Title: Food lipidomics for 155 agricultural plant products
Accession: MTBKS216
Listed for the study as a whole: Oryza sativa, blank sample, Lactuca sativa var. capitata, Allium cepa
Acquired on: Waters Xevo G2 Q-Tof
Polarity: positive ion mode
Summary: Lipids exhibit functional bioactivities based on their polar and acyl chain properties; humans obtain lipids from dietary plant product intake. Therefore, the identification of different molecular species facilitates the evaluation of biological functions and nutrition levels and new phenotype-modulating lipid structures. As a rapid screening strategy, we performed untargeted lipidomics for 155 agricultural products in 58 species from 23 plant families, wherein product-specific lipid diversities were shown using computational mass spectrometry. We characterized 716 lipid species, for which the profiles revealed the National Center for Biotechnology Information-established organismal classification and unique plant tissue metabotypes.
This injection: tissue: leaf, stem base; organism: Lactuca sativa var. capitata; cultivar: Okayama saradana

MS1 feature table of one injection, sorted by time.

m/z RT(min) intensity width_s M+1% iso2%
781.553 6.37 6.8e2 6 - -
425.791 6.37 6.1e2 20 - -
662.616 6.37 4.0e2 9 - -
1057.813 6.38 1.3e3 11 - -
783.651 6.38 1.0e3 9 - -
886.745 6.38 8.7e2 11 24 -
895.534 6.38 6.1e2 20 - -
748.598 6.38 6.0e2 8 - -
618.582 6.38 4.8e2 6 - -
908.746 6.38 3.2e2 5 - -
784.551 6.40 8.6e2 8 - -
1460.963 6.40 7.5e2 11 - -
893.570 6.40 7.3e2 8 - -
747.615 6.40 7.1e2 12 - -
868.707 6.40 6.3e2 8 - -
781.045 6.40 4.4e2 4 - -
696.690 6.42 9.0e2 7 - -
752.728 6.42 7.4e2 6 - -
832.241 6.42 6.1e2 5 - -
188.960 6.42 6.1e2 9 - -
149.020 6.42 5.3e2 10 - -
785.599 6.42 4.8e2 14 - -
461.383 6.42 4.4e2 9 - -
535.431 6.44 1.4e3 13 32 -
429.377 6.44 8.1e2 18 - -
536.430 6.44 8.0e2 8 - -
409.376 6.44 7.8e2 7 30 -
1030.731 6.44 6.3e2 9 - -
868.677 6.47 1.1e3 14 - -
1461.976 6.47 8.0e2 9 - -
930.641 6.47 4.2e2 5 - -
760.584 6.49 9.6e2 21 - -
781.588 6.49 9.1e2 8 - -
784.592 6.49 7.9e2 11 - -
907.524 6.49 5.0e2 9 - -
582.458 6.49 4.6e2 8 - -
848.725 6.49 4.0e2 8 - -
646.592 6.49 3.5e2 8 - -
553.548 6.50 1.3e3 9 - -
874.570 6.50 1.3e3 8 - -
626.598 6.50 1.1e3 4 - -
715.503 6.50 5.2e2 25 - -
582.441 6.50 4.5e2 7 - -
822.676 6.50 4.1e2 7 - -
821.656 6.50 3.3e2 11 - -
749.622 6.52 7.1e2 11 48 -
885.704 6.52 6.7e2 5 - -
149.023 6.52 5.8e2 26 - -
634.578 6.52 5.3e2 7 - -
561.564 6.52 3.6e2 4 - -
647.604 6.52 3.1e2 5 - -
735.637 6.52 3.1e2 4 - -
1055.742 6.52 3.0e2 7 - -
783.580 6.53 6.9e2 10 - -
581.475 6.53 6.8e2 13 - -
763.598 6.53 6.0e2 4 - -
778.539 6.53 4.6e2 20 - -
886.719 6.53 4.6e2 7 - -
786.672 6.53 4.4e2 5 - -
582.482 6.53 4.2e2 6 - -
824.680 6.53 3.3e2 19 72 -
111.090 6.53 3.1e2 9 - -
759.572 6.54 9.9e2 36 - -
279.160 6.54 4.4e2 4 - -
652.670 6.54 3.5e2 4 - -
1077.875 6.54 3.3e2 4 - -
720.647 6.55 1.4e3 7 - -
895.564 6.55 6.6e2 8 - -
637.586 6.55 5.5e2 13 - -
627.611 6.55 4.7e2 5 - -
475.428 6.55 4.5e2 10 - -
869.695 6.55 3.9e2 4 - -
905.759 6.55 3.0e2 4 81 -
781.560 6.56 1.0e3 7 - -
846.692 6.56 9.8e2 10 47 -
591.570 6.56 8.9e2 3 - -
413.797 6.56 7.6e2 11 70 -
627.584 6.56 5.7e2 4 - -
785.548 6.56 4.8e2 14 - -
764.611 6.56 3.3e2 9 - -
787.599 6.57 6.5e2 11 - -
917.569 6.57 5.7e2 7 - -
756.565 6.57 5.6e2 6 - -
740.676 6.57 5.5e2 5 - -
716.505 6.57 5.2e2 9 - -
524.532 6.57 3.6e2 3 - -
785.650 6.57 3.3e2 10 - -
544.553 6.58 9.1e2 4 - -
170.130 6.58 8.3e2 8 - -
580.562 6.58 5.4e2 6 - -
392.283 6.58 3.7e2 26 - -
537.509 6.58 3.5e2 7 - -
1076.849 6.59 1.1e3 5 - -
761.586 6.59 4.9e2 7 - -
338.342 6.59 4.8e2 4 - -
885.720 6.60 1.2e3 5 - -
1032.809 6.60 1.1e3 7 61 -
1076.835 6.60 8.7e2 8 - -
555.438 6.60 4.8e2 3 - -
1026.797 6.60 3.3e2 3 - -
907.516 6.61 7.2e2 3 - -
536.446 6.61 6.0e2 4 - -
583.566 6.61 4.3e2 5 - -
896.549 6.61 4.0e2 5 - -
627.623 6.61 4.0e2 5 - -
697.491 6.61 3.0e2 5 - -
650.654 6.62 9.2e2 8 - -
188.960 6.62 7.6e2 5 - -
1445.943 6.62 6.3e2 8 - -
663.621 6.62 6.2e2 6 - -
842.664 6.62 5.8e2 7 - -
566.451 6.62 5.8e2 8 - -
865.702 6.62 4.9e2 5 - -
858.690 6.62 4.4e2 6 - -
695.466 6.62 3.8e2 12 - -
738.682 6.63 1.2e3 2 - -
325.345 6.63 1.0e3 6 - -
1464.024 6.63 9.9e2 6 - -
650.630 6.63 7.4e2 6 - -
263.236 6.63 7.0e2 5 - -
866.693 6.63 6.8e2 6 - -
712.507 6.63 6.2e2 3 - -
756.568 6.63 5.7e2 3 - -
893.539 6.64 1.1e3 15 81 -
619.571 6.64 1.0e3 5 - -
632.605 6.64 9.4e2 3 - -
665.663 6.64 7.7e2 7 - -
643.536 6.64 4.2e2 3 - -
664.659 6.65 1.1e3 4 - -
784.563 6.65 1.0e3 10 - -
783.575 6.65 8.8e2 5 - -
544.547 6.65 8.7e2 6 - -
663.652 6.65 6.9e2 5 - -
545.539 6.65 4.2e2 6 - -
613.594 6.65 3.0e2 4 - -
627.567 6.66 1.5e3 5 - -
885.709 6.66 6.8e2 5 - -
1059.810 6.66 6.2e2 6 - -
626.601 6.66 5.7e2 4 - -
664.675 6.66 5.4e2 6 - -
898.745 6.66 4.2e2 6 - -
863.733 6.66 3.8e2 4 - -
690.513 6.68 1.2e3 5 - -
874.721 6.68 8.6e2 10 - -
1058.834 6.68 8.5e2 4 76 -
1027.824 6.68 8.0e2 5 - -
867.681 6.68 4.1e2 5 - -
890.046 6.68 3.4e2 4 - -
171.150 6.68 3.4e2 4 - -
808.547 6.68 3.2e2 8 - -
739.689 6.69 1.2e3 5 - -
620.577 6.69 6.9e2 8 - -
808.570 6.69 4.5e2 5 - -
1032.780 6.69 4.2e2 4 - -
581.479 6.69 3.6e2 6 - -
907.527 6.70 8.6e2 2 - -
628.582 6.70 6.8e2 6 - -
698.642 6.70 5.0e2 6 - -
716.520 6.70 4.9e2 11 - -
129.101 6.70 4.4e2 8 - -
786.605 6.70 4.2e2 6 - -
1464.000 6.70 1.5e3 5 - -
868.674 6.70 9.4e2 4 - -
712.489 6.70 7.5e2 4 - -
594.577 6.70 6.3e2 6 - -
888.720 6.70 4.4e2 5 - -
843.663 6.70 3.5e2 5 - -
673.478 6.70 3.4e2 4 - -
759.571 6.71 1.2e3 10 - -
593.462 6.71 5.4e2 5 - -
1028.834 6.71 4.6e2 6 - -
582.580 6.73 1.1e3 4 - -
850.619 6.73 9.2e2 5 86 -
688.488 6.73 6.6e2 3 - -
598.583 6.73 4.6e2 4 - -
721.664 6.73 4.5e2 5 - -
844.684 6.73 3.8e2 4 - -
628.592 6.74 4.1e2 2 - -
207.166 6.74 3.1e2 7 - -
532.409 6.75 1.2e3 6 26 -
720.645 6.75 8.8e2 6 - -
908.535 6.75 8.5e2 7 - -
907.516 6.75 5.8e2 3 - -
537.515 6.75 5.5e2 13 - -
892.532 6.76 8.9e2 5 - -
874.583 6.76 7.0e2 5 - -
909.526 6.76 5.1e2 5 - -
568.417 6.76 4.0e2 5 - -
1445.963 6.76 3.8e2 6 - -
167.031 6.76 3.1e2 6 - -
778.529 6.76 3.1e2 4 - -
806.532 6.76 3.1e2 4 - -
712.473 6.76 3.0e2 4 - -
593.472 6.77 7.1e2 10 - -
784.584 6.77 7.1e2 12 - -
892.548 6.77 6.8e2 9 - -
896.708 6.77 5.9e2 5 - -
581.470 6.78 1.1e3 6 - -
553.535 6.78 1.0e3 5 - -
170.132 6.78 6.7e2 3 - -
623.583 6.78 5.4e2 3 - -
582.560 6.79 6.8e2 4 - -
149.933 6.79 6.8e2 3 - -
558.519 6.79 5.2e2 5 - -
757.559 6.79 4.2e2 16 - -
844.607 6.79 3.0e2 8 - -
720.660 6.80 7.6e2 8 - -
910.031 6.80 3.8e2 4 - -
780.552 6.80 9.6e2 14 53 -
885.720 6.80 5.5e2 4 - -
558.530 6.80 5.3e2 4 - -
846.685 6.80 4.3e2 3 - -
708.651 6.80 3.6e2 4 - -
682.633 6.80 3.2e2 4 - -
1463.984 6.81 1.4e3 9 - -
537.436 6.81 6.5e2 3 - -
856.530 6.81 6.3e2 4 - -
691.513 6.81 5.5e2 2 - -
425.795 6.81 4.2e2 5 - -
808.557 6.81 3.9e2 5 - -
594.480 6.81 3.8e2 3 - -
737.651 6.81 3.5e2 4 - -
708.668 6.81 3.2e2 7 - -
887.735 6.81 3.2e2 3 - -
552.417 6.81 1.0e3 2 - -
760.573 6.81 9.2e2 21 - -
857.524 6.81 7.6e2 6 - -
713.490 6.81 6.1e2 5 - -
1058.801 6.81 5.9e2 2 - -
533.409 6.81 5.5e2 1 - -
900.727 6.81 5.5e2 8 - -
118.086 6.81 3.2e2 11 - -
900.749 6.82 5.5e2 7 - -
670.640 6.82 3.5e2 2 - -
785.559 6.82 3.3e2 7 - -
855.510 6.83 9.2e2 2 - -
886.727 6.83 7.6e2 3 - -
812.676 6.83 7.3e2 6 - -
595.491 6.83 7.1e2 5 - -
149.023 6.83 6.8e2 22 - -
786.600 6.83 5.4e2 7 - -
553.441 6.83 1.4e3 5 - -
1054.843 6.83 1.0e3 2 - -
188.957 6.83 8.0e2 9 - -
712.494 6.83 7.6e2 4 - -
409.392 6.83 5.7e2 3 - -
575.500 6.83 3.7e2 2 - -
782.565 6.84 1.5e3 3 - -
190.957 6.84 7.3e2 24 - -
700.657 6.84 5.4e2 4 - -
129.101 6.84 5.3e2 3 - -
1446.945 6.84 4.5e2 3 125 -
1008.833 6.84 3.8e2 3 - -
552.443 6.85 7.2e2 2 - -
1078.846 6.85 5.5e2 3 - -
1468.954 6.85 5.1e2 2 - -
648.626 6.85 8.5e2 4 - -
279.160 6.85 5.0e2 5 - -
813.693 6.85 4.8e2 4 - -
1468.010 6.85 4.4e2 4 - -
649.641 6.85 3.8e2 3 - -
695.467 6.85 3.8e2 4 - -
1053.852 6.85 8.1e2 3 - -
900.540 6.85 7.3e2 2 79 -
906.254 6.85 7.0e2 2 - -
781.561 6.85 4.2e2 4 - -
908.241 6.85 3.4e2 3 - -
784.602 6.85 3.3e2 4 - -
756.553 6.86 7.5e2 6 - -
1079.882 6.86 5.2e2 3 - -
900.518 6.86 4.1e2 4 - -
689.491 6.86 3.6e2 7 - -
909.258 6.86 3.3e2 4 - -
682.621 6.87 8.4e2 6 - -
631.600 6.87 7.5e2 2 - -
657.606 6.87 6.1e2 3 - -
392.290 6.87 4.3e2 9 - -
167.034 6.87 4.3e2 3 - -
1039.780 6.87 3.7e2 4 - -
568.421 6.87 3.7e2 2 - -
681.617 6.88 9.4e2 4 - -
169.136 6.88 6.4e2 8 - -
924.706 6.88 5.1e2 4 - -
868.659 6.88 4.9e2 5 - -
715.500 6.88 4.5e2 4 - -
848.736 6.88 3.9e2 3 - -
723.710 6.88 2.9e2 5 - -
830.701 6.89 7.0e2 5 - -
322.265 6.89 5.2e2 5 - -
575.494 6.89 4.7e2 5 - -
901.533 6.90 1.0e3 5 135 -
574.563 6.90 5.9e2 3 - -
970.533 6.90 5.8e2 6 - -
681.597 6.90 5.7e2 5 - -
537.441 6.90 4.8e2 6 - -
908.265 6.90 4.0e2 3 - -
757.548 6.90 4.0e2 4 - -
690.508 6.91 1.1e3 3 - -
971.525 6.91 5.8e2 4 80 44
486.268 6.91 5.7e2 4 - -
900.705 6.91 4.4e2 4 - -
574.545 6.91 3.6e2 6 - -
1010.887 6.91 3.0e2 3 - -
829.703 6.92 1.2e3 6 - -
170.128 6.92 9.5e2 9 - -
867.622 6.92 6.7e2 4 - -
1466.969 6.92 5.6e2 5 - -
688.493 6.92 5.1e2 4 - -
715.526 6.93 6.3e2 3 - -
784.546 6.93 6.3e2 5 - -
603.581 6.93 5.7e2 4 - -
1052.874 6.93 4.6e2 2 - -
874.567 6.93 4.1e2 4 - -
580.560 6.93 3.3e2 3 - -
887.742 6.93 8.0e2 3 - -
922.671 6.93 7.5e2 2 - -
1470.924 6.93 5.1e2 3 - -
640.661 6.93 4.9e2 3 - -
486.764 6.93 4.8e2 2 - -
842.676 6.93 4.4e2 7 - -
761.588 6.93 4.4e2 4 - -
975.803 6.93 4.2e2 4 - -
692.525 6.93 3.1e2 3 - -
874.702 6.93 3.1e2 4 - -
111.092 6.93 2.9e2 8 - -
747.607 6.94 6.6e2 3 - -
691.502 6.94 5.5e2 3 - -
583.601 6.94 5.3e2 2 - -
603.569 6.94 5.1e2 2 - -
714.528 6.94 4.0e2 2 - -
640.672 6.94 3.8e2 4 - -
756.534 6.94 3.7e2 2 - -
894.544 6.95 8.0e2 18 - -
716.516 6.95 6.6e2 8 - -
673.488 6.95 4.4e2 1 - -
1060.833 6.95 3.8e2 3 - -
609.597 6.95 3.6e2 3 - -
552.409 6.95 3.0e2 3 - -
188.956 6.95 8.3e2 5 - -
553.447 6.95 5.5e2 3 - -
907.537 6.95 4.1e2 4 - -
1061.855 6.95 3.1e2 3 - -
188.960 6.96 8.3e2 2 - -
1463.007 6.96 7.0e2 2 61 -
1448.979 6.96 6.0e2 6 37 -
781.560 6.96 4.6e2 5 - -
888.704 6.96 3.8e2 2 - -
1439.983 6.96 3.2e2 2 - -
870.708 6.96 1.4e3 3 - -
1010.855 6.96 1.2e3 5 - -
900.748 6.96 7.5e2 2 - -
190.957 6.96 6.8e2 7 - -
785.578 6.96 6.1e2 2 - -
912.787 6.96 6.0e2 2 - -
552.438 6.96 4.3e2 7 - -
884.723 6.96 4.1e2 2 - -
625.636 6.96 3.1e2 3 - -
893.540 6.97 9.8e2 3 - -
519.514 6.97 7.1e2 1 - -
1051.872 6.97 4.1e2 6 - -
714.504 6.97 1.3e3 9 - -
149.932 6.97 8.1e2 15 - -
682.608 6.97 7.1e2 2 - -
170.133 6.97 7.0e2 2 - -
589.587 6.97 6.3e2 3 - -
786.604 6.97 5.8e2 4 - -
808.550 6.97 4.0e2 9 - -
874.766 6.97 3.4e2 2 - -
780.564 6.97 9.5e2 3 - -
759.560 6.97 9.1e2 2 78 -
846.298 6.97 7.5e2 2 56 -
1011.852 6.97 6.7e2 7 57 -
844.610 6.97 5.2e2 1 - -
868.680 6.97 4.5e2 2 68 -
129.103 6.97 3.9e2 3 - -
659.609 6.97 3.9e2 4 - -
550.422 6.97 3.5e2 3 - -
885.544 6.97 3.2e2 2 - -
665.630 6.97 3.2e2 4 - -
781.539 6.97 3.1e2 2 - -
629.592 6.97 3.1e2 2 - -
1462.978 6.98 7.6e2 2 - -
747.597 6.98 5.3e2 2 - -
425.806 6.98 4.2e2 7 - -
409.388 6.98 4.1e2 3 - -
828.651 6.98 3.6e2 4 - -
1470.971 6.98 3.1e2 2 - -
714.514 6.98 1.1e3 2 - -
554.437 6.98 5.8e2 2 - -
847.275 6.98 3.3e2 3 - -
784.579 6.99 9.2e2 2 - -
624.631 6.99 8.6e2 5 - -
768.709 6.99 8.0e2 3 58 -
749.603 6.99 6.1e2 1 - -
848.290 6.99 5.1e2 2 - -
536.523 6.99 4.4e2 3 - -
782.567 6.99 1.2e3 6 55 -
655.650 6.99 8.2e2 3 - -
902.524 6.99 6.1e2 2 - -
1469.949 6.99 6.0e2 6 - -
